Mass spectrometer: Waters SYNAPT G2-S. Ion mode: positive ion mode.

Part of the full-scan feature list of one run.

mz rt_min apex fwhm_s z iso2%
172.971 4.88 1.7e2 19 - -
199.178 4.88 1.5e2 7 - -
183.109 4.89 3.8e2 5 - -
231.080 4.89 1.7e2 2 - -
279.866 4.89 1.6e2 2 - -
284.238 4.90 2.6e2 6 - -
194.950 4.90 1.4e2 7 - -
94.959 4.91 2.5e2 6 - -
174.123 4.91 1.6e2 8 - -
192.138 4.91 1.6e2 5 - -
284.295 4.92 2.9e2 8 - -
170.091 4.92 2.4e2 18 - -
197.124 4.92 1.8e2 4 - -
383.263 4.92 1.6e2 15 - -
280.874 4.92 1.1e2 13 - -
200.144 4.93 3.6e2 4 - -
209.979 4.93 2.1e2 13 - -
281.101 4.93 1.3e2 10 - -
200.141 4.94 4.3e2 11 - -
104.002 4.94 3.8e2 18 - -
172.128 4.94 2.0e2 2 - -
111.085 4.94 1.9e2 10 - -
133.059 4.94 1.6e2 4 - -
125.101 4.94 1.6e2 15 - -
98.964 4.94 1.6e2 11 - -
367.265 4.94 1.5e2 6 - -
115.000 4.94 1.0e2 7 - -
222.123 4.94 8.2e1 5 - -
161.007 4.94 2.9e2 7 - -
192.943 4.94 2.8e2 7 - -
126.983 4.94 2.4e2 5 - -
163.034 4.94 1.9e2 16 - -
317.050 4.94 1.6e2 5 - -
138.958 4.94 1.4e2 4 - -
88.007 4.94 8.3e1 5 - -
195.119 4.96 3.6e2 10 - -
166.955 4.96 2.0e2 20 - -
110.002 4.96 1.9e2 4 - -
145.030 4.96 1.5e2 9 - -
89.053 4.97 2.3e2 3 - -
142.956 4.97 2.0e2 11 - -
122.053 4.97 1.7e2 4 - -
130.960 4.98 2.7e2 8 - -
140.961 4.98 1.9e2 17 - -
134.936 4.99 3.4e2 7 - -
111.962 4.99 2.9e2 6 - -
230.888 5.01 4.1e2 7 - -
209.925 5.01 2.9e2 22 - -
284.297 5.01 2.1e2 5 - -
246.861 5.01 2.1e2 4 - -
114.959 5.01 2.1e2 8 - -
140.997 5.01 1.6e2 13 - -
151.915 5.01 1.3e2 7 - -
177.123 5.05 2.6e2 6 - -
172.129 5.05 2.1e2 29 - -
133.080 5.05 1.3e2 8 - -
135.984 5.05 2.3e2 2 - -
183.094 5.05 7.6e1 8 - -
312.329 5.06 2.8e2 8 - -
184.989 5.06 1.7e2 11 - -
174.124 5.06 1.5e2 8 - -
413.276 5.07 3.7e2 3 - -
233.076 5.07 2.8e2 6 - -
192.936 5.07 1.6e2 7 - -
384.269 5.07 1.5e2 7 - -
193.926 5.07 1.5e2 23 - -
222.957 5.07 1.4e2 7 - -
429.245 5.07 1.3e2 8 - -
183.108 5.08 4.0e2 7 - -
157.997 5.08 1.8e2 3 - -
174.144 5.09 2.1e2 2 - -
161.093 5.09 1.9e2 9 - -
231.082 5.09 1.1e2 12 - -
191.937 5.10 4.4e2 11 - -
284.240 5.10 2.3e2 7 - -
103.949 5.10 1.4e2 13 - -
182.132 5.10 1.1e2 5 - -
111.963 5.11 2.2e2 4 - -
429.253 5.11 2.1e2 9 - -
158.082 5.11 1.7e2 5 - -
99.963 5.11 1.5e2 9 - -
219.896 5.11 1.3e2 5 - -
127.950 5.11 1.2e2 9 - -
124.081 5.11 1.2e2 6 - -
195.909 5.12 4.4e2 3 - -
181.104 5.12 2.4e2 9 - -
230.886 5.13 3.4e2 6 - -
112.949 5.13 2.3e2 7 - -
144.978 5.13 1.9e2 3 - -
277.125 5.13 1.4e2 5 - -
301.078 5.14 3.7e2 5 - -
141.978 5.14 2.7e2 5 - -
105.027 5.14 1.9e2 17 - -
220.055 5.14 1.7e2 5 - -
199.145 5.14 1.4e2 7 - -
143.953 5.14 1.1e2 2 - -
140.063 5.15 1.5e2 5 - -
190.930 5.17 3.5e2 2 - -
116.969 5.17 2.6e2 7 - -
293.111 5.17 2.1e2 3 - -
